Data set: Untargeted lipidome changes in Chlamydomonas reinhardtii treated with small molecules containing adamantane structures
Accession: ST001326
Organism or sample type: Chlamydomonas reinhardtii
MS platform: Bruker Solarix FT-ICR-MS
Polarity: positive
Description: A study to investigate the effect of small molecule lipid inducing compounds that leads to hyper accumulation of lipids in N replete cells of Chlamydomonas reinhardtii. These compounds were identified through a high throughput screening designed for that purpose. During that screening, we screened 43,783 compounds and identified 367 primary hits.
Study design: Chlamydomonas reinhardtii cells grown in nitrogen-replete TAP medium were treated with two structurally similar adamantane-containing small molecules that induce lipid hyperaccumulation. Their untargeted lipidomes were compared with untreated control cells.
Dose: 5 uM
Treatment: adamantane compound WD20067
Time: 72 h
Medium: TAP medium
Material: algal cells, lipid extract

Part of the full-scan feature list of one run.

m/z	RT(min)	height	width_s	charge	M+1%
794.652	28.22	5.2e6	11	-	-
1658.003	28.22	3.7e6	13	1	61
425.374	28.22	3.5e6	17	2	57
1595.287	28.22	2.8e6	13	1	107
254.189	28.22	2.5e6	40	-	-
381.768	28.22	2.0e6	42	-	-
438.360	28.23	3.4e6	21	-	-
425.383	28.23	2.8e6	15	2	57
736.165	28.23	1.9e6	40	-	-
850.623	28.24	7.1e6	17	1	60
1927.979	28.24	4.3e6	18	-	-
425.355	28.24	4.0e6	17	2	52
1497.925	28.24	2.0e6	33	1	93
1571.291	28.24	1.9e6	14	-	-
930.585	28.26	5.6e6	33	-	-
1473.928	28.26	3.4e6	30	1	42
184.406	28.27	3.7e6	42	-	-
736.084	28.27	3.0e6	25	1	75
368.754	28.27	2.8e6	34	-	-
736.852	28.27	2.3e6	17	3	87
739.579	28.28	9.1e6	66	1	18
368.828	28.28	8.6e6	10	-	-
737.746	28.28	6.7e6	12	-	-
245.880	28.28	6.2e6	39	-	-
737.798	28.28	4.1e6	14	-	-
824.722	28.28	3.6e6	13	1	45
737.856	28.28	2.7e6	16	-	-
1472.462	28.28	2.7e6	20	1	61
245.887	28.28	2.6e6	16	-	-
762.272	28.28	1.8e6	9	-	-
153.983	28.29	3.5e6	14	-	-
1471.919	28.30	6.1e6	33	1	91
736.758	28.30	4.4e6	5	2	77
824.685	28.30	2.5e6	13	1	56
736.840	28.30	2.3e6	12	3	88
821.655	28.31	5.5e6	64	-	-
737.305	28.31	3.9e6	23	-	-
369.265	28.31	2.5e6	39	-	-
153.976	28.31	2.2e6	25	-	-
737.912	28.31	1.9e6	19	-	-
1471.723	28.33	8.3e6	46	1	92
153.981	28.33	3.9e6	17	-	-
1471.499	28.33	1.9e6	14	-	-
1500.166	28.34	4.2e6	32	-	-
1498.725	28.34	2.1e6	45	1	57
1456.863	28.34	2.1e6	26	-	-
1940.568	28.36	4.5e6	5	-	-
1399.996	28.37	3.8e6	63	-	-
1923.907	28.37	3.0e6	5	-	-
246.199	28.37	2.8e6	43	-	-
184.397	28.38	6.7e6	27	-	-
245.853	28.38	5.7e6	39	-	-
1473.729	28.38	4.1e6	47	-	-
153.982	28.38	3.9e6	13	-	-
739.444	28.38	3.0e6	41	-	-
184.400	28.39	5.6e6	47	-	-
931.587	28.39	3.5e6	14	-	-
737.089	28.39	1.9e6	9	-	-
794.461	28.40	5.0e6	45	-	-
737.239	28.41	2.1e6	5	-	-
1400.999	28.41	2.0e6	61	-	-
1398.992	28.42	3.6e6	68	-	-
646.762	28.42	1.8e6	4	-	-
1936.369	28.43	5.8e6	10	-	-
795.464	28.43	2.6e6	47	-	-
737.844	28.43	2.0e6	7	-	-
184.166	28.44	6.8e6	5	-	-
1940.549	28.44	4.7e6	4	-	-
397.322	28.44	2.3e6	47	-	-
153.978	28.44	2.2e6	5	-	-
1032.574	28.46	8.9e6	13	1	68
1009.875	28.46	3.8e6	14	-	-
795.654	28.46	3.4e6	7	-	-
1944.759	28.46	3.0e6	4	-	-
1033.011	28.46	2.0e6	13	1	69
516.425	28.47	5.9e6	13	2	70
184.140	28.47	4.1e6	15	-	-
516.442	28.47	3.7e6	14	2	62
762.361	28.47	2.6e6	21	-	-
1725.375	28.48	8.5e6	14	1	119
516.399	28.48	8.1e6	12	2	71
1751.388	28.48	7.2e6	12	1	124
397.313	28.48	2.8e6	63	-	-
344.291	28.48	2.2e6	11	3	67
1724.801	28.48	2.1e6	14	1	122
736.091	28.48	2.1e6	5	-	-
930.609	28.49	6.2e6	18	-	-
503.418	28.50	7.0e6	12	2	70
736.263	28.50	5.5e6	9	-	-
335.620	28.50	2.7e6	12	3	65
736.194	28.50	2.4e6	25	-	-
503.369	28.50	1.9e6	13	2	70
503.434	28.51	4.5e6	14	2	61
758.575	28.51	2.5e6	10	-	-
760.574	28.51	2.4e6	59	-	-
737.299	28.51	2.0e6	14	-	-
904.804	28.51	1.9e6	9	1	70
931.526	28.52	2.5e6	58	-	-
762.737	28.52	2.1e6	5	-	-
736.330	28.53	6.2e6	4	-	-
1932.212	28.53	5.2e6	5	-	-
1923.918	28.53	3.0e6	5	-	-
794.650	28.54	7.2e6	14	-	-
879.770	28.54	4.9e6	11	1	39
1458.871	28.54	4.5e6	69	-	-
1928.053	28.54	4.2e6	7	-	-
1944.791	28.54	3.0e6	5	-	-
878.644	28.54	2.8e6	15	1	60
878.714	28.55	7.4e6	13	1	60
736.768	28.55	6.7e6	11	-	-
734.581	28.55	4.0e6	37	1	50
822.611	28.55	2.8e6	84	-	-
736.893	28.55	2.0e6	9	-	-
758.514	28.57	6.1e6	68	-	-
1936.388	28.57	5.8e6	5	-	-
796.625	28.57	3.3e6	56	1	22
397.799	28.57	2.5e6	55	-	-
736.738	28.58	9.0e6	48	-	-
878.766	28.58	8.0e6	15	-	-
736.843	28.58	2.7e6	6	-	-
766.454	28.58	2.2e6	4	-	-
904.780	28.58	2.2e6	17	-	-
736.287	28.59	7.2e6	9	2	71
931.612	28.59	3.5e6	12	-	-
736.824	28.59	3.5e6	30	2	68
368.231	28.59	3.3e6	9	-	-
368.346	28.59	3.2e6	11	-	-
795.523	28.60	2.9e6	96	1	34
737.777	28.60	2.7e6	11	-	-
872.530	28.60	2.2e6	27	-	-
930.520	28.61	4.4e6	75	-	-
153.978	28.61	2.0e6	13	-	-
1498.088	28.62	5.5e6	4	-	-
821.609	28.62	5.2e6	82	-	-
153.983	28.62	3.3e6	13	-	-
759.517	28.62	3.0e6	72	-	-
822.657	28.62	2.9e6	53	-	-
762.724	28.62	2.1e6	14	-	-
1460.879	28.62	2.0e6	33	1	44
1936.352	28.63	5.6e6	5	-	-
762.679	28.63	2.9e6	10	1	57
1500.088	28.63	2.3e6	5	-	-
738.665	28.63	2.2e6	19	-	-
647.217	28.63	2.1e6	3	-	-
930.585	28.64	6.2e6	18	-	-
737.701	28.64	4.4e6	17	-	-
245.859	28.67	6.4e6	81	-	-
1459.801	28.67	3.9e6	9	-	-
736.781	28.67	3.6e6	4	-	-
647.250	28.67	2.0e6	8	-	-
794.520	28.68	5.8e6	92	-	-
736.304	28.68	4.5e6	3	-	-
739.495	28.68	2.7e6	101	-	-
784.564	28.69	2.2e6	17	-	-
1498.153	28.70	4.1e6	9	-	-
821.548	28.70	1.8e6	100	-	-
368.804	28.72	6.9e6	8	-	-
368.759	28.72	2.9e6	19	-	-
931.589	28.73	4.1e6	15	-	-
184.165	28.73	1.9e6	15	-	-
736.325	28.74	5.2e6	19	-	-
245.515	28.74	4.7e6	17	-	-
245.874	28.74	3.7e6	8	-	-
245.882	28.74	2.0e6	5	-	-
245.854	28.75	2.4e6	15	-	-
381.326	28.75	2.3e6	26	-	-
1460.882	28.75	2.0e6	3	-	-
1035.892	28.77	7.1e6	15	1	41
736.265	28.77	2.3e6	26	-	-
737.743	28.77	2.2e6	7	-	-
1458.804	28.78	4.6e6	5	-	-
1035.689	28.78	2.9e6	12	1	41
1932.199	28.79	5.1e6	20	-	-
397.297	28.79	4.8e6	55	-	-
739.606	28.79	3.1e6	7	-	-
647.293	28.79	2.3e6	5	-	-
245.511	28.79	1.8e6	13	-	-
758.532	28.80	2.2e6	4	-	-
153.984	28.80	2.1e6	11	-	-
736.684	28.82	5.3e6	13	-	-
1471.957	28.82	3.7e6	13	-	-
759.555	28.82	3.5e6	73	-	-
647.310	28.82	2.6e6	6	-	-
1114.949	28.83	3.3e6	11	1	83
1460.811	28.83	2.4e6	10	-	-
368.819	28.84	5.2e6	29	-	-
1940.567	28.84	4.7e6	20	-	-
381.306	28.84	3.6e6	51	1	17
368.350	28.84	2.5e6	23	-	-
1115.914	28.84	2.4e6	7	-	-
1035.818	28.84	2.3e6	11	1	52
758.552	28.85	6.3e6	71	-	-
1459.873	28.85	3.6e6	74	-	-
1472.967	28.87	3.1e6	9	-	-
254.206	28.87	1.9e6	12	-	-
737.725	28.87	1.9e6	19	-	-
736.305	28.88	2.8e6	17	-	-
647.258	28.88	2.4e6	6	-	-
1936.374	28.89	5.9e6	20	-	-
930.443	28.89	2.7e6	112	-	-
766.450	28.89	1.9e6	3	-	-
245.557	28.90	3.1e6	7	-	-
871.544	28.90	2.8e6	25	-	-
760.554	28.90	1.9e6	5	-	-
930.602	28.91	5.3e6	6	-	-
930.542	28.92	2.6e6	5	-	-
736.695	28.93	5.6e6	25	-	-
764.571	28.93	3.2e6	13	1	34
368.771	28.93	2.1e6	30	2	25
381.300	28.94	3.2e6	13	2	50
872.547	28.94	2.4e6	33	1	37
763.568	28.97	9.2e6	11	-	-
184.154	28.97	5.7e6	6	-	-
736.739	28.97	3.6e6	14	-	-
736.287	28.97	2.1e6	14	-	-
931.545	28.97	2.0e6	5	-	-
736.349	28.98	3.3e6	9	-	-
758.462	28.98	2.2e6	116	-	-
369.299	28.98	2.1e6	64	2	26
931.584	28.99	3.0e6	9	-	-
1944.779	28.99	2.9e6	20	-	-
736.780	28.99	1.9e6	6	-	-
710.543	29.00	8.1e6	17	1	49
368.270	29.00	4.4e6	15	-	-
1928.043	29.00	4.2e6	20	-	-
930.605	29.01	4.5e6	33	-	-
1460.866	29.03	2.2e6	12	-	-
368.250	29.04	2.5e6	9	-	-
736.771	29.04	1.9e6	7	-	-
184.154	29.06	3.8e6	9	-	-
736.711	29.06	3.2e6	13	-	-
794.599	29.08	3.4e6	3	-	-
245.521	29.10	2.6e6	5	-	-
245.551	29.11	4.9e6	18	-	-
737.679	29.11	2.1e6	19	-	-
368.336	29.12	5.1e6	18	-	-
368.325	29.13	5.5e6	11	2	29
711.552	29.13	4.7e6	13	-	-
954.835	29.13	2.9e6	4	1	79
663.427	29.14	1.8e6	11	-	-
930.519	29.16	1.9e6	19	-	-
931.609	29.19	2.2e6	26	-	-
368.270	29.20	2.9e6	22	2	55
955.866	29.20	1.9e6	9	-	-
1944.761	29.21	3.0e6	47	-	-
1459.821	29.21	2.7e6	3	-	-
1932.177	29.22	5.2e6	42	-	-
1928.024	29.22	4.3e6	37	-	-
954.864	29.23	2.7e6	17	-	-
736.723	29.23	2.1e6	13	-	-
647.530	29.24	2.6e6	7	-	-
647.996	29.24	2.0e6	6	-	-
734.559	29.26	5.4e6	4	-	-
736.671	29.28	1.9e6	14	-	-
647.573	29.29	1.9e6	5	-	-
710.535	29.31	7.5e6	47	1	51
1940.549	29.31	4.7e6	37	-	-
368.328	29.31	3.6e6	11	-	-
871.542	29.33	2.2e6	17	-	-
1460.829	29.33	2.0e6	3	-	-
647.047	29.33	1.9e6	7	2	84
930.550	29.34	2.7e6	19	-	-
1940.510	29.38	4.8e6	13	-	-
1944.720	29.38	3.0e6	13	-	-
1460.877	29.40	1.8e6	10	-	-
711.561	29.41	3.9e6	37	-	-
1214.021	29.42	3.8e6	30	1	47
821.629	29.43	2.3e6	47	-	-
1459.871	29.43	2.3e6	25	-	-
734.556	29.44	6.0e6	98	1	56
663.431	29.46	2.4e6	32	-	-
736.429	29.48	8.2e6	40	1	61
734.535	29.48	6.2e6	67	-	-
1936.317	29.48	5.7e6	13	-	-
647.163	29.48	2.0e6	11	-	-
710.557	29.49	7.0e6	33	-	-
794.591	29.49	3.2e6	39	-	-
758.565	29.49	2.5e6	14	-	-
711.535	29.50	2.9e6	43	-	-
794.638	29.52	4.5e6	10	-	-
758.536	29.53	3.7e6	51	1	46
1264.764	29.53	2.4e6	13	-	-
1923.891	29.54	2.9e6	60	-	-
789.601	29.54	2.1e6	7	-	-
381.802	29.55	2.0e6	80	2	32
760.556	29.55	1.9e6	73	-	-
1213.014	29.56	4.3e6	39	-	-
550.603	29.56	3.4e6	73	-	-
368.269	29.56	2.1e6	7	2	47
550.589	29.57	3.0e6	66	-	-
1458.785	29.57	2.8e6	34	1	69
1213.934	29.60	2.8e6	9	-	-
1214.001	29.61	3.6e6	5	-	-
1936.357	29.62	5.8e6	47	-	-
764.603	29.64	3.4e6	4	1	30
735.538	29.64	2.9e6	58	-	-
1458.869	29.64	2.2e6	12	-	-
381.300	29.65	3.6e6	79	-	-
647.923	29.65	2.0e6	4	-	-
551.608	29.66	2.3e6	33	-	-
368.269	29.66	1.9e6	10	-	-
647.963	29.72	2.1e6	3	-	-
1212.984	29.73	3.6e6	55	-	-
550.561	29.74	1.9e6	81	-	-
1459.790	29.75	2.2e6	6	-	-
1213.990	29.77	3.2e6	38	-	-
1460.803	29.80	2.0e6	20	-	-
647.012	29.80	1.8e6	5	-	-
1940.565	29.82	4.5e6	6	-	-
1214.013	29.83	2.8e6	7	-	-
647.428	29.83	2.5e6	5	-	-
551.604	29.83	2.3e6	11	1	38
1928.040	29.85	4.3e6	6	-	-
1458.860	29.89	2.0e6	16	1	80
1936.328	29.91	5.6e6	7	-	-
788.600	29.91	2.5e6	10	-	-
1927.989	29.97	4.4e6	5	-	-
551.612	29.97	2.0e6	5	-	-
1928.041	30.03	4.1e6	5	-	-
551.604	30.04	1.8e6	10	-	-
1936.372	30.05	5.6e6	5	-	-
1940.563	30.05	4.6e6	5	-	-
794.625	30.11	2.0e6	27	-	-
764.592	30.12	3.8e6	8	-	-
1932.235	30.13	5.0e6	11	-	-
1923.936	30.13	3.0e6	11	-	-
1936.397	30.14	5.6e6	6	-	-
738.556	30.17	7.2e6	5	-	-
1944.815	30.18	3.0e6	11	-	-
663.411	30.18	2.1e6	11	-	-
1187.016	30.18	2.0e6	15	1	74
1940.600	30.20	4.7e6	11	-	-
646.874	30.22	2.7e6	5	-	-
647.338	30.22	2.4e6	2	-	-
1187.024	30.22	2.2e6	15	1	101
1936.417	30.24	5.5e6	4	-	-
764.593	30.28	3.6e6	11	-	-
750.566	30.31	2.3e6	24	-	-
1936.393	30.32	5.5e6	5	-	-
766.051	30.32	1.9e6	4	-	-
1944.800	30.33	2.9e6	3	-	-
646.980	30.36	2.6e6	6	-	-
646.512	30.36	2.1e6	9	-	-
647.446	30.36	2.0e6	9	-	-
1213.978	30.37	2.6e6	23	-	-
1928.036	30.41	4.2e6	5	-	-
550.607	30.42	2.1e6	9	-	-
647.015	30.44	1.9e6	9	-	-
1944.730	30.45	2.9e6	7	-	-
647.546	30.47	2.2e6	5	-	-
1923.910	30.48	3.1e6	43	-	-
1940.518	30.51	4.7e6	7	-	-
764.590	30.51	3.3e6	25	-	-
663.412	30.52	2.1e6	6	-	-
735.536	30.54	1.9e6	17	-	-
750.566	30.56	2.4e6	13	1	68
663.397	30.62	2.2e6	94	-	-
734.533	30.64	4.0e6	7	-	-
663.412	30.64	2.0e6	5	-	-
1944.786	30.69	3.0e6	33	-	-
750.586	30.72	2.8e6	31	-	-
738.557	30.73	3.6e6	5	-	-
1936.380	30.76	5.8e6	42	-	-
1923.964	30.78	3.0e6	5	-	-
738.575	30.81	3.9e6	29	-	-
1944.838	30.81	2.8e6	4	-	-
663.408	30.82	2.2e6	3	-	-
724.569	30.87	3.8e6	208	-	-
724.490	30.89	1.8e6	167	-	-
724.546	30.92	3.1e6	56	-	-
735.556	30.92	2.4e6	67	-	-
663.422	30.94	2.3e6	13	-	-
1212.972	30.96	1.8e6	41	-	-
764.590	30.97	2.1e6	53	-	-
735.537	31.02	1.9e6	13	-	-
725.572	31.04	2.0e6	105	-	-
646.509	31.07	1.9e6	7	-	-
724.546	31.08	3.2e6	8	-	-
663.410	31.10	2.0e6	5	-	-
710.554	31.13	2.0e6	7	-	-
647.093	31.14	2.1e6	4	-	-
647.110	31.15	2.0e6	7	-	-
734.532	31.17	2.7e6	7	-	-
1944.836	31.20	2.9e6	23	-	-
647.041	31.20	2.6e6	3	-	-
663.421	31.20	2.3e6	13	-	-
646.574	31.20	2.1e6	3	-	-
724.545	31.22	3.1e6	5	-	-
738.571	31.29	3.0e6	13	-	-
1928.103	31.32	4.3e6	23	-	-
1923.963	31.34	2.9e6	23	-	-
1936.431	31.36	5.7e6	23	-	-
751.585	31.41	2.3e6	100	-	-
776.582	31.44	2.2e6	7	-	-
1940.623	31.45	4.6e6	23	-	-
663.422	31.45	2.1e6	10	-	-
1928.082	31.49	4.5e6	13	-	-
724.544	31.49	3.0e6	17	-	-
647.088	31.49	2.8e6	5	-	-
647.109	31.51	2.0e6	4	-	-
